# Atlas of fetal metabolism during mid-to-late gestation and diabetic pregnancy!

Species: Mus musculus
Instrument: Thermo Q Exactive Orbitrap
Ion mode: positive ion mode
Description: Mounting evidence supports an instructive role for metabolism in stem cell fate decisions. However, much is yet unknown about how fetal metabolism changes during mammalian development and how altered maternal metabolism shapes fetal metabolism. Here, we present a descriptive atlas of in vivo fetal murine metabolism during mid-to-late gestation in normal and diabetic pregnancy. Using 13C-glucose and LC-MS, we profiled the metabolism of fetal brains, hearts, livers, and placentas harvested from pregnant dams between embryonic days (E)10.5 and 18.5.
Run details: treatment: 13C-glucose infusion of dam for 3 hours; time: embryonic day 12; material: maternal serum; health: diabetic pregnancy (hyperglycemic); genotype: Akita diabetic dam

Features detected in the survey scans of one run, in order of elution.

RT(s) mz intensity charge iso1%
515 263.013 9.3e4 - -
515 231.097 6.5e4 - -
515 122.081 6.4e4 - -
515 571.067 5.5e4 - -
515 152.128 4.3e4 - -
515 523.070 4.1e4 - -
515 191.066 3.9e4 - -
515 234.133 3.8e4 - -
515 555.090 3.1e4 - -
515 257.152 3.0e4 - -
515 195.087 2.9e4 - -
515 260.052 2.9e4 - -
515 327.007 2.7e4 - -
515 252.144 2.3e4 - -
515 382.199 2.1e4 - -
515 109.076 2.1e4 - -
515 374.193 1.9e4 - -
515 542.080 1.9e4 - -
515 318.087 1.7e4 - -
515 277.198 1.7e4 - -
515 168.123 1.6e4 - -
515 284.196 1.6e4 - -
515 129.066 1.4e4 - -
515 150.112 1.3e4 - -
519 234.076 2.1e5 - -
519 212.130 1.1e5 - -
519 315.157 1.1e5 - -
519 212.086 1.1e5 - -
519 315.060 6.6e4 - -
519 175.082 5.0e4 - -
519 250.050 4.7e4 - -
519 280.034 3.6e4 - -
519 255.064 3.3e4 - -
519 203.052 3.0e4 - -
519 212.078 2.8e4 - -
519 326.190 2.8e4 - -
519 181.090 2.6e4 - -
519 337.152 2.0e4 - -
519 213.159 1.8e4 - -
522 377.144 2.2e5 - -
522 323.180 2.0e5 1 27
522 371.186 1.2e5 - -
522 329.200 9.4e4 - -
522 315.013 5.5e4 - -
522 393.118 4.4e4 - -
522 376.141 3.2e4 - -
522 685.198 3.2e4 - -
522 375.008 2.8e4 - -
522 393.056 2.5e4 - -
522 237.195 2.4e4 - -
522 406.075 2.3e4 - -
522 314.123 2.1e4 - -
522 458.226 2.1e4 - -
522 215.164 1.3e4 - -
525 315.185 1.9e5 - -
525 312.175 6.6e4 - -
525 315.140 5.5e4 - -
525 350.155 5.4e4 - -
525 141.051 4.7e4 - -
525 166.064 3.0e4 - -
525 391.283 2.9e4 - -
525 338.050 2.9e4 - -
525 285.069 2.6e4 - -
525 147.112 2.5e4 - -
525 151.112 2.3e4 - -
525 143.106 2.2e4 - -
525 369.000 1.9e4 - -
529 400.144 2.7e5 1 14
529 353.026 2.5e5 1 10
529 263.087 2.2e5 - -
529 231.061 1.6e5 - -
529 223.092 9.9e4 - -
529 472.062 6.6e4 - -
529 248.087 6.2e4 - -
529 667.085 4.7e4 - -
529 683.060 3.8e4 - -
529 429.978 3.5e4 - -
529 229.112 3.5e4 - -
529 630.127 2.9e4 - -
529 291.154 2.8e4 - -
529 314.181 2.2e4 - -
529 205.086 2.0e4 - -
529 472.008 1.8e4 - -
531 142.026 3.6e5 - -
531 276.155 1.6e5 - -
531 301.169 8.4e4 - -
531 212.106 7.7e4 - -
531 212.174 7.2e4 - -
531 296.152 5.7e4 - -
531 488.073 4.4e4 - -
531 217.106 4.1e4 - -
531 195.123 3.3e4 - -
535 212.014 1.2e5 - -
535 125.071 3.0e4 - -
538 223.074 1.0e5 - -
538 451.002 7.7e4 - -
541 624.974 1.9e5 - -
541 212.060 9.4e4 - -
544 511.019 3.7e5 1 22
544 102.054 3.1e5 - -
